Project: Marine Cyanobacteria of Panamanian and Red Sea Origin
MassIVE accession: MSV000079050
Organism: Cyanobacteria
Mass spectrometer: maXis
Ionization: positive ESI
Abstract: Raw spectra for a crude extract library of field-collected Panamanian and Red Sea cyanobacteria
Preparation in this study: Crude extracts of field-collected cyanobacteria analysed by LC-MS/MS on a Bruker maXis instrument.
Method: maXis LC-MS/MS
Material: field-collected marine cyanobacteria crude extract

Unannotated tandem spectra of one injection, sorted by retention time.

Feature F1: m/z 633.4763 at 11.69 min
MZ	139.1270	251.1349	508.2637	577.4542	594.2675	616.6101	630.5721	631.4464	631.5700	633.4709
Height	7	9	10	10	6	6	12	9	11	100

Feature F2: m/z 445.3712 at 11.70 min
MZ	133.0850	151.0755	195.1257	226.1233	267.1306	442.3047	442.4350	443.3224	443.3356	443.3530
Height	53	57	94	68	47	58	94	54	65	100

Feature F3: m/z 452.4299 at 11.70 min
MZ	133.0938	172.0795	186.0921	212.1045	242.1565	324.2744	380.3351	381.3374	408.3284	452.4262
Height	7	9	7	6	12	6	25	13	13	100

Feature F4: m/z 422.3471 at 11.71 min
MZ	161.1378	198.0911	199.0965	200.1038	310.2163	311.2204	339.2341	350.2424	403.3849	422.3416
Height	3	38	4	4	36	9	3	4	4	100

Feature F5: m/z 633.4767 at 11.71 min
MZ	109.1006	223.1582	278.2829	577.4636	578.4564	618.6205	630.5793	631.4398	631.5889	633.4715
Height	8	9	7	22	7	8	13	8	9	100

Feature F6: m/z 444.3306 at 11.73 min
MZ	105.0704	142.1208	171.1156	276.1384	423.3591	441.2961	441.4307	442.3093	442.4380	444.3268
Height	30	18	19	18	15	20	28	100	16	79

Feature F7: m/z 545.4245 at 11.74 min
MZ	122.1017	171.0817	174.0863	187.1493	213.1325	271.1367	293.1265	543.2941	543.3961	545.4172
Height	8	8	8	7	9	9	8	12	21	100

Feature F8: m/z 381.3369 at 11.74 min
MZ	184.1222	185.1274	189.1649	247.1989	367.3395	379.2374	381.3331
Height	6	5	5	4	5	4	100

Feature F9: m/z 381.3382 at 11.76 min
MZ	97.0988	111.1185	115.0403	122.0642	123.0802	231.2234	244.0558	378.3656	379.3074	381.3348
Height	4	4	4	5	4	5	4	4	5	100

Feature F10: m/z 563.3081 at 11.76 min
MZ	435.1913	435.2523	436.2536	461.2278	507.2737	535.3041	536.2994	537.3052	561.3946	563.3013
Height	5	4	10	7	5	18	11	5	6	100

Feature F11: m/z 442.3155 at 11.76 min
MZ	105.0686	142.1247	149.0943	171.1131	316.2811	423.3626	424.3699	440.3707	440.4255	442.3091
Height	32	13	12	11	11	20	21	22	100	89

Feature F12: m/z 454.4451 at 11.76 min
MZ	148.1100	300.2689	327.8949	328.2981	380.3270	413.2636	452.3414	452.4250	452.5312	454.4405
Height	5	11	3	4	4	8	4	46	4	100

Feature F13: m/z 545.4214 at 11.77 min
MZ	104.8824	142.0626	163.0670	277.1427	277.2420	293.1311	333.1557	426.4197	543.3734	545.4161
Height	7	7	10	7	7	9	8	8	10	100

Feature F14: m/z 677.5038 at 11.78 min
MZ	193.0869	221.0803	237.0766	239.0927	279.0866	335.2174	349.2506	674.4659	675.4604	677.4959
Height	5	7	8	16	4	5	5	4	5	100

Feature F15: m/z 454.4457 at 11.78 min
MZ	107.0711	204.0982	216.1802	286.2509	300.2704	413.2571	413.3066	414.3074	452.4241	454.4401
Height	2	2	2	6	4	3	2	2	20	100

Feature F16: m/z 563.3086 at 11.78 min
MZ	435.2612	447.2169	461.2394	507.2726	535.2726	559.5112	560.4989	561.3474	561.3871	563.3012
Height	11	8	10	11	10	8	8	7	11	100

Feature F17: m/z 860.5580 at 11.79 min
MZ	314.1771	332.2122	360.1825	363.1423	378.1909	688.4042	798.5062	800.5360	858.5331	860.5494
Height	15	11	9	9	25	13	15	13	35	100

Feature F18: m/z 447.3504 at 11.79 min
MZ	93.0715	135.1156	141.1245	149.1283	165.0916	318.2276	349.2487	359.0286	444.3310	445.3683
Height	43	70	43	41	49	47	100	84	39	48

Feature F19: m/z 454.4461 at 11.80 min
MZ	134.0957	148.1097	172.0754	275.2642	286.2520	342.3210	343.3162	452.3623	452.4252	454.4409
Height	2	2	2	2	2	1	1	2	11	100

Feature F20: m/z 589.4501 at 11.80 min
MZ	139.0734	193.0492	195.0643	213.0757	367.1322	463.3012	479.2591	587.3741	587.4164	589.4433
Height	7	8	10	18	5	5	13	5	6	100

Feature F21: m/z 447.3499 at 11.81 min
MZ	175.1479	293.1700	318.2220	345.2850	427.3554	427.4047	430.3413	445.3288	445.3660	447.3449
Height	6	5	12	5	4	4	6	12	9	100

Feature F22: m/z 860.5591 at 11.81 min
MZ	360.1848	418.1804	441.2992	442.2968	798.5118	799.5118	800.5206	857.6736	858.5327	860.5468
Height	13	10	18	11	15	13	36	13	55	100

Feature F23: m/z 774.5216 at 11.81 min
MZ	277.1078	288.1634	295.1183	296.1226	334.1667	602.3672	714.4899	715.4939	772.4959	774.5110
Height	12	8	16	8	14	10	13	8	32	100

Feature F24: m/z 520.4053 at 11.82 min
MZ	149.0968	190.1202	191.1083	236.1271	250.1440	251.1469	278.1389	296.1470	408.2674	520.4006
Height	13	6	10	6	24	8	8	10	8	100

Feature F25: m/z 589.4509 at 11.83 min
MZ	167.0698	195.0647	213.0752	287.1484	399.2700	421.2570	479.2597	481.2765	587.3652	589.4431
Height	7	7	21	6	6	6	6	9	9	100

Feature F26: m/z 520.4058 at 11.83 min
MZ	149.0972	167.1093	191.1086	208.1366	250.1437	251.1462	278.1389	296.1451	297.1505	520.3992
Height	11	7	14	5	20	7	9	13	5	100

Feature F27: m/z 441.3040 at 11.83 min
MZ	106.0685	109.0993	141.0168	144.1027	159.1116	195.1799	235.1074	307.2580	439.3367	441.2981
Height	7	9	7	8	8	6	7	9	8	100

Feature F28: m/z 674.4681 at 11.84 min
MZ	294.1325	335.2199	361.2341	391.2819	421.2559	477.3196	617.3911	672.4735	672.5374	674.4599
Height	15	12	11	21	20	18	11	11	18	100

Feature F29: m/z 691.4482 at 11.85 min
MZ	205.0854	223.0980	233.0798	251.0921	252.0946	519.2915	520.2969	631.4164	688.4739	691.4398
Height	26	9	14	61	9	15	10	16	9	100

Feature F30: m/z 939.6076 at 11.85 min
MZ	219.1728	415.1732	416.1755	472.2436	527.2973	528.3040	582.2458	661.3963	935.6423	939.5960
Height	2	3	2	2	2	4	2	2	4	100
